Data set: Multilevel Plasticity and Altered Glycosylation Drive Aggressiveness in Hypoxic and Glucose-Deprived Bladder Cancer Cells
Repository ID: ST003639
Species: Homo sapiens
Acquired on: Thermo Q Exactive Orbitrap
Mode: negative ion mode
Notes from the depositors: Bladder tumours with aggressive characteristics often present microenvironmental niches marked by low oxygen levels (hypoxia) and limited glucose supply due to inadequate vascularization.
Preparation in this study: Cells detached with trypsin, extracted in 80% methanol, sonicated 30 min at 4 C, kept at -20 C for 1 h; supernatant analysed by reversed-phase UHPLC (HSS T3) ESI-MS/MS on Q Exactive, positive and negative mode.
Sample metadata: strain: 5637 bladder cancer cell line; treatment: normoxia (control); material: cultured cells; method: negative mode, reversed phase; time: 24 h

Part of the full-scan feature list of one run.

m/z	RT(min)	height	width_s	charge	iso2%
296.841	2.39	7.9e4	39	-	-
310.950	2.39	7.9e4	14	-	-
187.853	2.39	7.8e4	33	-	-
161.884	2.39	7.6e4	45	-	-
518.833	2.39	5.2e4	12	-	-
178.051	2.42	6.0e5	7	-	-
203.093	2.42	1.7e5	8	-	-
157.050	2.42	1.0e5	21	-	-
179.042	2.42	6.8e4	11	-	-
98.955	2.42	6.2e4	11	-	-
178.924	2.42	5.7e4	11	-	-
277.916	2.44	7.2e4	17	-	-
225.909	2.44	6.9e4	24	-	-
143.071	2.46	3.6e5	42	-	-
178.963	2.46	1.6e5	29	-	-
246.849	2.46	6.4e4	29	-	-
212.958	2.46	6.0e4	13	-	-
152.904	2.48	1.4e5	18	-	-
322.892	2.48	7.2e4	9	-	-
296.831	2.48	6.5e4	36	-	-
246.927	2.50	8.3e4	46	-	-
113.988	2.50	8.2e4	34	-	-
297.932	2.53	6.5e4	13	-	-
201.113	2.55	6.6e4	12	-	-
75.008	2.55	6.5e4	11	-	-
283.876	2.55	6.5e4	11	-	-
174.949	2.55	5.8e4	8	-	-
310.793	2.55	5.4e4	11	-	-
84.990	2.57	1.4e5	45	-	-
215.093	2.57	8.9e4	41	-	-
424.785	2.57	5.9e4	17	-	-
354.977	2.59	3.6e5	8	-	-
343.026	2.59	2.7e5	8	-	-
315.031	2.59	2.0e5	5	-	-
361.938	2.59	1.3e5	5	-	-
344.948	2.59	1.2e5	5	-	-
305.911	2.59	6.4e4	28	-	-
339.005	2.61	2.8e5	7	-	-
185.082	2.61	2.3e5	12	-	-
277.034	2.61	1.7e5	5	-	-
174.942	2.61	1.3e5	96	-	-
213.964	2.61	1.2e5	11	-	-
187.846	2.61	1.1e5	56	-	-
122.032	2.61	1.0e5	93	-	-
393.009	2.61	1.0e5	5	-	-
225.081	2.61	7.5e4	5	-	-
311.871	2.61	7.4e4	12	-	-
268.875	2.64	8.9e4	94	-	-
258.953	2.64	6.7e4	29	-	-
253.076	2.66	2.6e5	8	-	-
191.929	2.66	1.8e5	279	-	-
205.108	2.66	1.0e5	8	-	-
222.900	2.66	6.1e4	17	-	-
182.955	2.68	6.5e5	197	-	-
194.990	2.68	1.2e5	124	-	-
214.865	2.68	8.5e4	43	-	-
329.846	2.68	7.5e4	59	-	-
187.014	2.68	7.5e4	25	-	-
328.837	2.68	6.7e4	13	-	-
273.008	2.70	3.2e5	7	-	-
178.992	2.70	1.8e5	30	-	-
174.968	2.70	1.4e5	59	-	-
187.853	2.70	8.6e4	30	-	-
257.955	2.70	8.2e4	88	-	-
230.996	2.70	7.7e4	12	-	-
464.824	2.70	7.0e4	25	-	-
150.920	2.70	6.7e4	20	-	-
333.793	2.70	6.3e4	11	-	-
362.876	2.70	6.3e4	17	-	-
311.860	2.70	5.9e4	13	-	-
441.189	2.72	7.1e5	7	-	-
236.969	2.72	1.5e5	187	-	-
235.961	2.72	1.2e5	214	-	-
214.861	2.72	1.1e5	55	-	-
190.913	2.72	7.9e4	51	-	-
171.020	2.72	7.7e4	63	-	-
146.928	2.72	7.6e4	30	-	-
150.972	2.72	7.0e4	32	-	-
189.843	2.72	6.7e4	24	-	-
353.850	2.75	1.1e5	232	-	-
199.097	2.75	1.0e5	52	-	-
274.892	2.75	6.0e4	11	-	-
240.879	2.77	3.0e5	174	-	-
217.108	2.77	2.2e5	7	-	-
259.028	2.77	1.9e5	7	-	-
178.964	2.77	1.7e5	79	-	-
324.847	2.77	1.4e5	221	-	-
214.891	2.77	1.3e5	25	-	-
167.038	2.77	9.6e4	16	-	-
338.919	2.77	7.5e4	37	-	-
182.988	2.77	6.5e4	8	-	-
211.098	2.79	2.3e5	18	-	-
179.035	2.79	2.0e5	12	-	-
216.885	2.79	8.3e4	71	-	-
467.836	2.79	7.3e4	20	-	-
278.854	2.81	1.6e5	279	-	-
168.030	2.81	1.3e5	13	-	-
214.898	2.83	1.1e5	75	-	-
174.964	2.83	9.6e4	52	-	-
187.876	2.83	9.2e4	20	-	-
